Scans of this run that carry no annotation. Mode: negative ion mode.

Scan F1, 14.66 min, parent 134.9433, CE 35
51.9493 55
59.0133 100
87.9811 47
89.0741 49

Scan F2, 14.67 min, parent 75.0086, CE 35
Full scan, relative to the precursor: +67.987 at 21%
53.2891 46
53.6106 38
56.9500 35
59.5023 39
60.5324 37
63.3894 38
64.0834 53
68.1153 42
75.0082 100

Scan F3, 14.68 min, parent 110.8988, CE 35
55.2538 81
55.8902 89
60.8761 100
96.3040 92
104.7540 91

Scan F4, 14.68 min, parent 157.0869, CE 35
59.0135 100

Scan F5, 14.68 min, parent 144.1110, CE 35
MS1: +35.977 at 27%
59.0134 74
61.9878 100
84.8727 69
144.1105 94

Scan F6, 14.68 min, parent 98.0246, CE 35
51.6985 98
56.7918 81
67.4793 79
71.7343 83
79.0928 82
79.5948 96
86.1680 82
93.9224 100

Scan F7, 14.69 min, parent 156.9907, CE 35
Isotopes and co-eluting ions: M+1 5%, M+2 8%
59.0135 100

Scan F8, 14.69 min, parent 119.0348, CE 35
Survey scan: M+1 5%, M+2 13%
59.0135 100

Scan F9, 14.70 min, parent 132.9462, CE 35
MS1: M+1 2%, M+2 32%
55.5760 15
58.5763 15
59.0135 100
61.5045 16
64.5856 15
68.9023 16
73.5796 18
100.2349 14
108.4312 18
109.7027 14

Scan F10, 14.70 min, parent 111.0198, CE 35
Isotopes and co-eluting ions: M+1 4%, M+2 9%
57.3295 47
64.1988 46
68.9162 53
111.0195 100

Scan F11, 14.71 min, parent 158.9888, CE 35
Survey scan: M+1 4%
59.0135 100
60.0168 4
61.0176 5
68.0863 2

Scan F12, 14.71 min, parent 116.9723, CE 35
54.0669 32
59.0134 100
70.0072 32
73.0290 51
88.9109 29

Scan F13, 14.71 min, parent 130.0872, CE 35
50.0781 100
55.5215 80
56.3488 84
80.4389 83
84.5657 87
100.9340 86
109.3757 88
114.4015 85
117.8110 89
130.0866 95

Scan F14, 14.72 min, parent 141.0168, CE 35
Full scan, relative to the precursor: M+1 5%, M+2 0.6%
59.0135 100
78.9185 1

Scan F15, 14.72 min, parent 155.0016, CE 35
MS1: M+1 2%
59.0135 100
76.9695 2

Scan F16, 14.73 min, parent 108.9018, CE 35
52.3325 98
55.7587 85
85.2144 95
88.6730 100

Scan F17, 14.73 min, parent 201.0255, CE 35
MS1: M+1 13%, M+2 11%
57.9691 7
59.0135 100
73.0646 6
80.9792 8
89.9189 7
161.1528 7
171.9216 8
193.0823 7

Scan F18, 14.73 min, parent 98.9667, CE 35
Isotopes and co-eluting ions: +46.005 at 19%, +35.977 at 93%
54.0072 22
59.0134 58
60.9926 100
80.8894 24

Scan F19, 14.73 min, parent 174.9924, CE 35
59.0135 100
66.0030 20
70.0180 16
85.9107 17
104.8834 18
130.0483 17
139.9751 18

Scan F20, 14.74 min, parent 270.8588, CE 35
59.0135 100
127.1701 56
147.1388 57
171.8716 68
171.9780 61
246.0595 56

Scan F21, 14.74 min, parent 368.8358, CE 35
53.9876 79
59.0134 86
115.1072 79
127.0088 87
131.0061 80
132.9460 100
338.6554 83
364.9726 96

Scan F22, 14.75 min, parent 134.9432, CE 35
59.0134 100
102.1021 34
107.0498 34
108.9084 39
115.8545 29

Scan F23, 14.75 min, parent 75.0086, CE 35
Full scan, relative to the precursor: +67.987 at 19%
51.7647 67
71.3529 58
75.0082 100

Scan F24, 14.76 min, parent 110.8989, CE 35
51.0865 86
54.2818 93
55.8333 95
57.9628 100
58.9544 92
69.3998 83
71.6512 84
77.7202 84

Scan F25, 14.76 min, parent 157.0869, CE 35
59.0135 100

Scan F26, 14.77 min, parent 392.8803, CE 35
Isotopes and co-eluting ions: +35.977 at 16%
59.0135 100
134.8746 19
156.9903 55
197.0224 23
263.0517 21

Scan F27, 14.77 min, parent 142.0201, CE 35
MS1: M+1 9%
53.0929 7
55.5366 5
59.0135 100
60.0167 23
89.6892 7
94.8242 6
103.1304 6
125.7239 6

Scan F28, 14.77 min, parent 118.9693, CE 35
59.0135 100

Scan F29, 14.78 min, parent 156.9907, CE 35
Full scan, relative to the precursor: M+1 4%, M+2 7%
59.0135 100

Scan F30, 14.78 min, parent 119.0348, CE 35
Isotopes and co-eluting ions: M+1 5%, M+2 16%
59.0135 100

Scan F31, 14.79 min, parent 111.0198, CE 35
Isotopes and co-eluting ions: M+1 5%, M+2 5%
59.4278 30
106.0860 32
111.0194 100

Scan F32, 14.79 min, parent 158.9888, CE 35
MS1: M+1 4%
59.0135 100
60.0167 2
61.0177 7
114.9978 1

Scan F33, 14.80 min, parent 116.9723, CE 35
58.0225 35
58.0408 36
59.0134 100
73.0290 69
75.0083 51

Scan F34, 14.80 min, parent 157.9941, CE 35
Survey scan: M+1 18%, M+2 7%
57.5784 2
59.0135 100
59.6963 2
60.0168 28
101.5639 2
152.4060 2

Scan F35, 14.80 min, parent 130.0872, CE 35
51.1610 88
52.2640 79
60.2214 77
72.2747 82
75.6493 75
76.9588 93
98.8899 100
110.7528 93
114.3086 83

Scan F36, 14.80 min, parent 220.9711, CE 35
59.0133 100
108.9389 33
122.1125 39
130.1133 32
149.9815 48
149.9878 48
150.0002 44
156.8206 30
162.1509 29

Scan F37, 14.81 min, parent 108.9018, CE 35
51.1263 84
52.7455 84
68.7057 79
73.2274 83
91.4375 84
102.6425 100

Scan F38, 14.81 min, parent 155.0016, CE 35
59.0135 100
76.9695 2

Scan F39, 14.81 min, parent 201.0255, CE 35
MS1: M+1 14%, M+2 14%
59.0135 100
60.0783 6
62.0304 7
104.8870 6
121.9178 6

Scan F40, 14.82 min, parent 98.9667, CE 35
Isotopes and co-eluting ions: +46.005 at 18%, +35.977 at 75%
57.0195 28
59.0133 73
60.9926 100
80.4457 27

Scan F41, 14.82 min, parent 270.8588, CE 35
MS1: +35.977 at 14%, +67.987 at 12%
50.1444 80
51.5619 82
55.6528 69
60.5858 73
61.9131 72
92.2899 83
105.5181 80
155.1730 100
164.9179 82
251.6330 77

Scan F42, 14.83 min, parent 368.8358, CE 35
59.0134 96
72.9636 65
105.1064 58
132.9457 100
224.1725 66

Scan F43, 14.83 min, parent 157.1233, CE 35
59.0135 100

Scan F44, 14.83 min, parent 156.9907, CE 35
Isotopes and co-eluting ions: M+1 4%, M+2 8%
59.0135 100

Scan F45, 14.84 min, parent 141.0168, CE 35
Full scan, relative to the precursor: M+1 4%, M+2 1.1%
59.0135 100
78.9184 1

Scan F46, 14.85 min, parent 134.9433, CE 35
55.6138 42
59.0134 100
66.1429 49
78.4994 53
105.4715 50
111.8815 49
130.2319 57

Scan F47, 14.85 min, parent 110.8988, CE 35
51.7423 81
62.6781 87
68.0137 100
94.6047 77

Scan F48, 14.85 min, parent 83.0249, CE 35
50.9376 52
53.0246 52
77.0931 60
83.0245 100

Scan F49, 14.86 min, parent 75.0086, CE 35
66.6692 100
69.3572 86
75.0084 86

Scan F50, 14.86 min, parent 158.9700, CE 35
59.0135 100
60.0168 4
60.9925 2
61.0176 5
88.0187 2
90.9345 2
93.0911 2
100.0707 2
148.9184 2

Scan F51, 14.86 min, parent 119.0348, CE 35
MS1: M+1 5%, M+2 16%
59.0135 100

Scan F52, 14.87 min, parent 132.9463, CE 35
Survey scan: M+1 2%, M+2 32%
54.0556 14
59.0135 100
106.9709 15
114.0290 14
124.8502 14

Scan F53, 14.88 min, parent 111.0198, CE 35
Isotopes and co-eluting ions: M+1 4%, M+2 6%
59.6645 41
67.6588 43
70.6914 44
75.7091 40
84.9912 45
95.8539 47
111.0194 100

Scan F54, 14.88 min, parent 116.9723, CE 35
56.0331 39
59.0134 100
73.0289 39
75.0082 33
79.9653 30
99.0605 29

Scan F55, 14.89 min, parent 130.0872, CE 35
53.7052 53
58.0730 58
72.6492 57
88.8186 48
106.6700 53
130.0865 100

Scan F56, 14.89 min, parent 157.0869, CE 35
59.0135 100

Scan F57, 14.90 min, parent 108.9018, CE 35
56.6415 91
56.8339 86
71.0018 100
95.4688 100

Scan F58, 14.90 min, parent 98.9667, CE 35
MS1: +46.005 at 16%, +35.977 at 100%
52.0036 22
52.0264 26
55.0166 20
59.0134 43
60.9928 100
87.9426 23

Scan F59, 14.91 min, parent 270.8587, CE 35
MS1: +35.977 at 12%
50.0509 78
59.0134 100
96.9694 95
157.8884 77
158.1696 73
164.2012 76

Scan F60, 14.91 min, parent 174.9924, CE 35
53.9966 27
59.0134 100
64.9939 25
131.8369 23
137.1163 22
160.1623 22

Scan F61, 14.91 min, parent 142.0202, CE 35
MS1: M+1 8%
51.6429 7
59.0135 100
60.0168 19
60.6953 6
63.5876 7
80.1971 6
88.3997 5
93.7966 6
95.9743 6

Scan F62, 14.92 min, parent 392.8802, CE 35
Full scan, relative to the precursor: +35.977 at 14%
59.0134 100
78.9109 23
143.9854 22
156.9904 26
371.8519 26

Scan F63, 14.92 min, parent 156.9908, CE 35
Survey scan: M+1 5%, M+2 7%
59.0135 100

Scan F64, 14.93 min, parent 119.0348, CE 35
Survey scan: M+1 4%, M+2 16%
59.0135 100

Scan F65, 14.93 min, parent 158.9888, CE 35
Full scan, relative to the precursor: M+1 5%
58.9388 2
59.0135 100
60.0168 3
61.0176 5
149.9364 2

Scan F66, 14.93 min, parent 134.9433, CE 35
59.0133 100
130.9033 42

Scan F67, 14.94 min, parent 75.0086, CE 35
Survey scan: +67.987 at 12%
66.3864 44
75.0084 100

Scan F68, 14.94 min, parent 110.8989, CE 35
50.8843 100
50.9503 95
54.6893 90
56.2048 85
56.2816 90
60.3808 93
68.8008 86
108.1202 92

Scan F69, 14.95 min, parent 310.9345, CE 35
57.9172 31
59.0133 100
150.0059 41
183.0116 51
188.1021 30
293.3047 35

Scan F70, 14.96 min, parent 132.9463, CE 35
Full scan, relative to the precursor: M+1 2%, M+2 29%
59.0135 100
63.0476 16
71.0134 25
115.0030 18

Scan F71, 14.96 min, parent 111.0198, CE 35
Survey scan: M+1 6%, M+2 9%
55.6979 33
56.4879 33
60.8854 34
63.2638 37
69.2206 37
69.5079 36
71.8246 37
88.1927 33
93.7010 40
111.0193 100

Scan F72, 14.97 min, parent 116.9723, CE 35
59.0134 100
73.0288 32
99.9252 42

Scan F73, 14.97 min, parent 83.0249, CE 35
58.6460 69
59.8982 62
65.0139 100
68.1273 69
80.1567 86
80.5771 62
83.0247 81

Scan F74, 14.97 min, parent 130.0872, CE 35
55.3107 75
58.1603 69
99.3177 82
104.1095 79
124.6269 90
130.0866 100

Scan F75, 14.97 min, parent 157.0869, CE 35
59.0135 100

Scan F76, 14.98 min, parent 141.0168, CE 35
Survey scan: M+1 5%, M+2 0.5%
59.0135 100

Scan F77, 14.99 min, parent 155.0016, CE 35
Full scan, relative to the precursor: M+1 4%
59.0135 100
76.9698 2

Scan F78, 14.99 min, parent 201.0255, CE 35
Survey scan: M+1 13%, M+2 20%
50.4559 6
56.6069 6
59.0135 100
69.2436 7
72.2784 6
73.4714 9
98.3758 7
169.4638 6
173.5566 10
196.1265 7

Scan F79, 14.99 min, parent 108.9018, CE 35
52.4900 80
55.5957 83
59.6346 82
68.9646 79
69.3712 84
70.5600 86
75.3436 100
92.1279 92

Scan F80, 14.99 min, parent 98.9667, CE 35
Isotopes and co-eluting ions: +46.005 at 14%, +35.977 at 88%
52.2102 35
59.0134 50
60.9926 100
66.1789 29
88.5844 28
89.0881 28
92.8108 31

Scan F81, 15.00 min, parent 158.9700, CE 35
59.0135 100
60.0167 3
60.9927 3
61.0176 5
107.8864 2

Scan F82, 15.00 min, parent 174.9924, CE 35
57.5488 21
59.0135 100
61.8325 14
62.5402 14
67.0196 15
107.6643 16
124.5050 14
167.8627 15

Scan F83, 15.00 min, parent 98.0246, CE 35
54.8788 69
63.1395 78
63.3106 71
73.5811 75
78.9587 100
79.6777 68
84.9013 98
91.7492 69
94.6137 75
98.0243 74

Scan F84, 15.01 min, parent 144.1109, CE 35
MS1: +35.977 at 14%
51.8211 67
60.0167 69
61.9880 100
73.1649 67
76.7162 61
106.8070 68
115.3655 62

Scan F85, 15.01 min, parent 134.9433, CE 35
50.2994 32
59.0134 100
64.3441 44
87.9265 40
93.1388 35
104.2873 35

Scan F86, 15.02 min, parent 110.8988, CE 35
52.8856 77
52.8898 90
69.0474 82
76.4364 82
79.8199 100

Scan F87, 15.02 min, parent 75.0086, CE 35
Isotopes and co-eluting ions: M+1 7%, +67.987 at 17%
56.9845 61
59.4191 48
66.5131 53
69.4097 48
75.0083 100

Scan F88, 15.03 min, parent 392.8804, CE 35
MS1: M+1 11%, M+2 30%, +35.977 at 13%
59.0135 100
122.0054 21
156.9899 39
203.8450 20
205.8447 22
231.9815 21
345.2454 25

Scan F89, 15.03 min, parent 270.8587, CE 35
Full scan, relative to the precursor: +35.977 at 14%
55.0678 81
61.9653 80
93.1110 86
129.9189 99
151.0481 100
164.0451 88
211.1357 85
215.1773 82
242.2352 95

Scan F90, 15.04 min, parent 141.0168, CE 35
59.0135 100
78.9184 1

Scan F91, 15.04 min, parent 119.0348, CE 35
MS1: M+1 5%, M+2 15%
59.0135 100

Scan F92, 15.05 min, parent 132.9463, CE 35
57.2479 19
59.0134 100
70.2082 18
71.0134 25
94.7088 19
105.2331 20
107.1868 21
114.2569 19
115.0028 21

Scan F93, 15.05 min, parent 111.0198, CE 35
69.2096 66
76.5426 50
111.0196 100

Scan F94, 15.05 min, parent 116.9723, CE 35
59.0134 100
73.0290 41
99.9251 32
101.8843 27

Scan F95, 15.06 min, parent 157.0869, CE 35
59.0135 100

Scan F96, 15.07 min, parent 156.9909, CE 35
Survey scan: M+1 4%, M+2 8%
59.0135 100

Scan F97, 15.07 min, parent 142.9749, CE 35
59.0135 100
74.0488 3
80.9164 5
95.0800 3
100.9494 3

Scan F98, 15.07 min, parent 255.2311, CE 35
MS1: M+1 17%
59.0135 100
65.9217 2
80.9549 2
156.9903 5
243.7845 3
255.2325 55

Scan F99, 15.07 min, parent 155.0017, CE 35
59.0135 100
76.9695 1

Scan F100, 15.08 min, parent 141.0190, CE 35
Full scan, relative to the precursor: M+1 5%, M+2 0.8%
59.0135 100

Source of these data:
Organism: Vibrio cholerae
Mass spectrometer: Thermo Fusion Orbitrap
Study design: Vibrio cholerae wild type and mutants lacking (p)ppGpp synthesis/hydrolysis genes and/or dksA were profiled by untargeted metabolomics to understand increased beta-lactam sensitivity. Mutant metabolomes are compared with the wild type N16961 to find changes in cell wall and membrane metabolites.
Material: bacterial cells
Method: hilic neg
Strain: N16961 background
This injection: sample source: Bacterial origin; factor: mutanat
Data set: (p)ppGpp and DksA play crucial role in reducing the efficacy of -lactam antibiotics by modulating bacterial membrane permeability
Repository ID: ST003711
